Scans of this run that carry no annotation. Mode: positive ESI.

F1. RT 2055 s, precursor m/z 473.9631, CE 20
    473.9612 100

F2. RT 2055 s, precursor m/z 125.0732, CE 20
    125.0716 100
    108.0450 71

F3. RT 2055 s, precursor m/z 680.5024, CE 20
    663.4543 100
    664.4592 57
    607.3910 22
    665.4640 11
    608.3951 10

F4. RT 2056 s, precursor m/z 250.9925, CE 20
    223.9769 100
    241.9866 82
    196.9650 54

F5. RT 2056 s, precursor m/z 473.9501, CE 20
    473.9562 100
    464.9627 84

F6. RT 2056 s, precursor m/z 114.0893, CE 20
    70.0652 100

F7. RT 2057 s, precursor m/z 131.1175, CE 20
    86.0966 100
    131.1189 19

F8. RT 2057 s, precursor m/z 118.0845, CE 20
    72.0808 100
    70.0648 14

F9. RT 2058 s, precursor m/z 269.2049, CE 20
    250.9874 100
    223.9776 51
    241.9872 36
    251.9823 33
    196.9671 13
    98.9841 10

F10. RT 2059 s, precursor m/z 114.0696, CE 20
    70.0652 100
    114.0657 68

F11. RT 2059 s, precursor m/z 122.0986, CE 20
    122.0974 100

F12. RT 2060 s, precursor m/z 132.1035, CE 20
    86.0966 100

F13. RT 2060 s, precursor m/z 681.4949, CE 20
    663.4558 100
    664.4580 58
    607.3938 25
    665.4606 14
    608.3934 9

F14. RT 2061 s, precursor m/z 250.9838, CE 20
    223.9765 100
    241.9870 100
    196.9657 80
    250.9876 42

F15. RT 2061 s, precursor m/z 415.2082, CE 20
    119.0871 100

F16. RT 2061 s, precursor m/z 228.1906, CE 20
    81.0695 100
    95.0860 88
    67.0541 72

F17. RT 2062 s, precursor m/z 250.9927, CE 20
    223.9762 100
    241.9881 85
    196.9659 66

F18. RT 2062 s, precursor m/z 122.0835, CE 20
    122.0970 100

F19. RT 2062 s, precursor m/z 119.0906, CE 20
    72.0811 100

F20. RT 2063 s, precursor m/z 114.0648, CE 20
    114.0673 100
    70.0653 95

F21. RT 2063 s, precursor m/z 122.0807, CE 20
    122.0972 100

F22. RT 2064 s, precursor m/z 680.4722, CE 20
    663.4550 100
    664.4571 50
    607.3917 20
    665.4620 12

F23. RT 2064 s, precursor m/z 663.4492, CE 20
    663.4543 100

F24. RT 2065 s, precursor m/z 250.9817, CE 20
    223.9761 100
    241.9857 88
    196.9667 51

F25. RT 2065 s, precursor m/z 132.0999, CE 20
    86.0964 100
    89.0711 20

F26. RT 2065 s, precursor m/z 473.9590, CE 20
    473.9576 100

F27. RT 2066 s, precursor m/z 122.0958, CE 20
    122.0974 100

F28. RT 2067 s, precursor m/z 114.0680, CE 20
    70.0650 100
    114.0669 93

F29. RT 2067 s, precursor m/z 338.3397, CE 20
    90.0554 100
    338.3427 96

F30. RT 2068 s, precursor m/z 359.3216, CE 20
    163.0754 100

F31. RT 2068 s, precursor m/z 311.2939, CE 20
    91.0543 100
    149.0242 38

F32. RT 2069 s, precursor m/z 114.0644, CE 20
    70.0656 100
    114.0663 97

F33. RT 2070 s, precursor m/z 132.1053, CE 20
    86.0965 100
    89.0709 27

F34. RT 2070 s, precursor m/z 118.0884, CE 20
    72.0809 100
    70.0655 12

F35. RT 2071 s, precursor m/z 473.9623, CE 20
    464.9570 100
    473.9591 92

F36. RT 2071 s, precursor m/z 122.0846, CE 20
    122.0971 100

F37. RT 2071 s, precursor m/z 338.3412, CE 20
    90.0553 100
    338.3440 86

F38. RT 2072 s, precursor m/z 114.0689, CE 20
    70.0651 100
    114.0667 45

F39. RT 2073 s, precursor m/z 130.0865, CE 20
    86.0962 100

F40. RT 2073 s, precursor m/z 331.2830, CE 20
    91.0547 100
    149.0233 36

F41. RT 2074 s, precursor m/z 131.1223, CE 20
    86.0966 100
    84.0810 22
    69.0693 14

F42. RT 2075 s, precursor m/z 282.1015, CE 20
    73.0286 100
    282.0994 87

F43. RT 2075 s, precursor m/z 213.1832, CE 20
    212.0956 100

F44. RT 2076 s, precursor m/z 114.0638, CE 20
    114.0667 100
    70.0654 62

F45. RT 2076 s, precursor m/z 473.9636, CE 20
    473.9577 100
    464.9585 81

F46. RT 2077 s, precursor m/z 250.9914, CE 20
    241.9868 100
    223.9763 94
    196.9661 62

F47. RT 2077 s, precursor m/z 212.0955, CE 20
    212.0948 100

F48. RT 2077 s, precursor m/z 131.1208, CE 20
    86.0964 100
    131.1203 18

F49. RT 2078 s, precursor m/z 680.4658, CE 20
    663.4551 100
    664.4567 53
    607.3934 22
    608.3934 13
    665.4639 12

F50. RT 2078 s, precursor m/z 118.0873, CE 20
    72.0811 100

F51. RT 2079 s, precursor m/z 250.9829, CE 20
    223.9766 100
    241.9874 86
    196.9666 45

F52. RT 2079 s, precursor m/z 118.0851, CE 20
    72.0806 100

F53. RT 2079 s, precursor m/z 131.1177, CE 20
    86.0968 100

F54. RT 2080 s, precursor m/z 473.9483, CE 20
    464.9576 100

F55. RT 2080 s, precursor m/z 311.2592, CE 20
    91.0544 100
    149.0242 29

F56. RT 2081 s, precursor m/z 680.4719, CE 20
    663.4558 100
    664.4578 45
    607.3956 28
    665.4704 14
    608.3935 11

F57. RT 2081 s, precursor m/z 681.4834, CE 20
    663.4538 100
    664.4602 51
    607.3887 22
    665.4610 16

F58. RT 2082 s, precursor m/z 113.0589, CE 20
    70.0654 100

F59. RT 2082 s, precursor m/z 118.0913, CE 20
    72.0810 100

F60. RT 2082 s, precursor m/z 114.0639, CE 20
    70.0653 100
    114.0669 63

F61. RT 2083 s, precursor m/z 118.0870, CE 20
    72.0811 100
    70.0650 16

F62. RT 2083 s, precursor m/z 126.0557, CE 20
    125.0712 100

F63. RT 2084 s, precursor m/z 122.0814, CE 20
    122.0975 100

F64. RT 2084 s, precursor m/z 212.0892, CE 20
    212.0958 100

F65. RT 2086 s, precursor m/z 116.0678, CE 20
    72.0806 100
    70.0651 34

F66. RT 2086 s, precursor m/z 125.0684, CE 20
    125.0714 100

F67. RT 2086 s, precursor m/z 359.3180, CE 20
    163.0756 100

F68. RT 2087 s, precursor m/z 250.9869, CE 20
    223.9762 100
    241.9884 88
    196.9664 57
    250.9883 33

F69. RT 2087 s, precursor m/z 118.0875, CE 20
    72.0808 100

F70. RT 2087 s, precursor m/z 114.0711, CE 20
    70.0652 100

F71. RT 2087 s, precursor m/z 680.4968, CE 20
    663.4564 100
    664.4556 47
    607.3920 15
    665.4650 14

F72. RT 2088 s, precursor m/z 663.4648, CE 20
    663.4513 100

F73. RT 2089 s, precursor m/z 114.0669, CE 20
    70.0656 100
    114.0671 96

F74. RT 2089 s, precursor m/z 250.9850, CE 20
    223.9767 100
    241.9883 58
    196.9662 56
    250.9879 50

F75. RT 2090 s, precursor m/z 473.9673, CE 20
    464.9596 100

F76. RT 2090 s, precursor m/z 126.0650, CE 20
    108.0447 100

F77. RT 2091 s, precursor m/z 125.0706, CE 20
    125.0716 100
    84.0444 91

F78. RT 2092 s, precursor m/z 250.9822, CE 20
    223.9769 100
    241.9862 76
    196.9664 68

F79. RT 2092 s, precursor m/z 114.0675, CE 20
    70.0650 100
    114.0672 69

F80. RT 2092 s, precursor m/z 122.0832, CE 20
    122.0967 100

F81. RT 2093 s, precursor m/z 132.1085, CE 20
    86.0965 100

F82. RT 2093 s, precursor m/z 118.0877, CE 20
    72.0808 100
    70.0654 16

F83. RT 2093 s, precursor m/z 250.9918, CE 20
    241.9877 100
    196.9660 93
    223.9767 81

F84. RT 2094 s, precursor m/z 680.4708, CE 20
    663.4545 100
    664.4578 54
    607.3934 25
    665.4634 17
    608.3992 8

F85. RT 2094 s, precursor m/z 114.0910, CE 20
    70.0649 100

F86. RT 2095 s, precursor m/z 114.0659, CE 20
    114.0670 100
    70.0649 65

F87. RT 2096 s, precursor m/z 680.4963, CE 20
    663.4537 100
    664.4584 41
    607.3901 17
    665.4565 10
    608.3967 8

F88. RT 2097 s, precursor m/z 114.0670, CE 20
    70.0651 100
    114.0674 69

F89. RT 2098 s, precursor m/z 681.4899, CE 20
    663.4551 100
    664.4584 51
    607.3951 21
    665.4634 15
    608.3980 11

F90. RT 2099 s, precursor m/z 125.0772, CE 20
    84.0445 100

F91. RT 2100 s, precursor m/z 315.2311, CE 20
    91.0545 100
    149.0240 25
    315.2288 22

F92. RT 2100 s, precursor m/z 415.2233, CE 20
    119.0861 100

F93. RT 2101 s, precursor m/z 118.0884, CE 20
    72.0809 100
    70.0649 19

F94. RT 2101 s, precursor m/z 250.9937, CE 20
    223.9769 100
    241.9866 60
    196.9655 53

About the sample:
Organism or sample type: Homo sapiens
MS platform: Bruker Impact II QqTOF
Study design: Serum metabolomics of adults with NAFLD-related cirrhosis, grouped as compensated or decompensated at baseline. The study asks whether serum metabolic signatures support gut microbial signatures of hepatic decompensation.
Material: serum
Clinical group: compensated NAFLD-related cirrhosis
Method: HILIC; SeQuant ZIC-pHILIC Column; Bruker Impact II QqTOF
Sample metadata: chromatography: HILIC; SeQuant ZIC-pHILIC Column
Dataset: Cirrhosis-related metabolomics study
Repository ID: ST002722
